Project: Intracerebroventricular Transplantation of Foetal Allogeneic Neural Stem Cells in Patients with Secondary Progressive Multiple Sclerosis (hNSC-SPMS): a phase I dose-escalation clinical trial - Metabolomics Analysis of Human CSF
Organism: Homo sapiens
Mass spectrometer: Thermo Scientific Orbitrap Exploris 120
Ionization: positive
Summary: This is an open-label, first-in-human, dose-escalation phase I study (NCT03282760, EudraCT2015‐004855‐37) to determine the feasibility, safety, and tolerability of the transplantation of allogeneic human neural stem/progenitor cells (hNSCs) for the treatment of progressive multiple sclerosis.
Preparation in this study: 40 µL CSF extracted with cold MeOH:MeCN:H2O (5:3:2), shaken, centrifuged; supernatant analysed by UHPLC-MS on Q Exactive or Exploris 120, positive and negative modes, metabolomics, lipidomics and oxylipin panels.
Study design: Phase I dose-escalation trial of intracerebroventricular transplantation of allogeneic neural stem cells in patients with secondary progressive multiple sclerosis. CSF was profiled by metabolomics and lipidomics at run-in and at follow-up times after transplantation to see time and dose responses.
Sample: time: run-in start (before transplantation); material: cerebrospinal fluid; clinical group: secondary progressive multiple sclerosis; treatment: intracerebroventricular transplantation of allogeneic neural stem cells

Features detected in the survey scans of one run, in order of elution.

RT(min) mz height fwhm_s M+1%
1.80 158.118 3.8e5 1 -
1.80 269.126 3.4e5 1 -
1.80 818.948 1.5e5 1 -
1.80 150.128 1.3e5 1 -
1.80 745.043 8.3e4 2 -
1.80 225.110 8.2e4 2 -
1.80 201.110 6.7e4 1 -
1.80 143.107 6.6e4 1 -
1.80 170.469 6.4e4 9 -
1.80 172.040 4.5e4 1 -
1.80 180.100 2.9e5 1 -
1.80 178.112 1.3e5 1 -
1.80 838.855 6.1e4 2 -
1.81 890.447 4.5e5 1 -
1.81 836.919 2.4e5 1 -
1.81 890.780 1.7e5 1 -
1.81 956.406 1.7e5 1 -
1.81 892.379 1.5e5 1 -
1.81 818.847 4.4e4 1 -
1.81 891.580 6.6e5 1 28
1.81 892.780 2.4e5 1 -
1.81 956.263 1.8e5 1 -
1.81 837.981 1.2e5 1 -
1.81 957.334 1.0e5 1 59
1.81 893.645 9.9e4 1 -
1.81 957.477 9.7e4 1 -
1.81 787.690 8.3e4 1 -
1.81 893.980 7.8e4 1 -
1.81 785.631 7.2e4 1 -
1.82 893.912 8.7e4 1 -
1.82 838.044 7.4e4 1 -
1.82 894.709 5.0e4 2 -
1.82 957.405 9.2e4 2 57
1.83 114.092 3.2e5 1 -
1.83 110.522 1.7e5 2 -
1.83 265.118 1.6e5 1 -
1.83 829.697 7.0e4 1 -
1.83 197.128 5.2e5 1 -
1.83 459.257 1.5e5 2 -
1.83 957.762 5.6e4 2 -
1.84 211.130 3.7e5 1 -
1.84 215.125 3.6e5 1 -
1.84 171.993 1.4e5 4 -
1.84 158.003 1.3e5 4 -
1.84 253.141 1.2e5 2 -
1.84 189.149 1.0e5 1 -
1.84 239.175 7.9e4 1 -
1.84 257.172 6.8e4 1 -
1.84 829.823 6.5e4 1 -
1.84 757.306 6.4e4 2 -
1.84 737.620 6.4e4 1 -
1.84 130.967 5.9e4 5 -
1.84 275.889 4.6e4 1 -
1.84 199.988 2.4e5 5 -
1.84 171.138 2.3e5 2 -
1.84 176.972 1.3e5 4 -
1.84 115.076 1.0e5 1 -
1.84 341.305 5.5e4 19 -
1.84 148.977 5.5e4 2 -
1.84 156.966 5.0e4 1 -
1.84 363.238 3.9e5 1 -
1.84 149.023 2.1e5 1 -
1.84 169.084 2.0e5 1 -
1.84 283.188 1.4e5 2 -
1.84 255.156 1.2e5 2 -
1.84 121.065 1.2e5 10 -
1.84 283.263 1.1e5 14 -
1.84 153.127 7.8e4 2 -
1.84 101.060 6.9e4 1 -
1.84 158.986 6.9e4 7 -
1.84 199.097 5.9e4 4 -
1.84 759.405 5.6e4 2 -
1.84 225.109 4.3e4 1 -
1.85 213.142 5.7e5 2 -
1.85 385.220 4.9e5 2 -
1.85 102.034 3.9e5 11 -
1.85 95.061 3.4e5 4 -
1.85 308.978 3.0e5 1 -
1.85 269.172 3.0e5 1 -
1.85 127.039 2.5e5 9 -
1.85 343.212 2.5e5 16 -
1.85 115.964 1.4e5 7 -
1.85 181.072 8.4e4 11 -
1.85 192.976 8.4e4 7 -
1.85 259.154 6.9e4 11 -
1.85 185.080 6.7e4 2 -
1.85 448.291 6.5e4 5 -
1.85 117.960 5.6e4 7 -
1.85 285.242 5.6e4 9 -
1.85 480.157 5.6e4 13 -
1.85 272.230 5.2e4 10 -
1.85 172.977 5.1e4 6 -
1.85 331.284 6.9e5 19 -
1.85 111.519 4.0e5 14 -
1.85 160.079 1.6e5 1 -
1.85 190.979 1.4e5 7 -
1.85 112.520 9.6e4 5 -
1.85 102.092 8.8e4 3 -
1.85 267.120 7.4e4 2 -
1.85 269.138 6.6e4 3 -
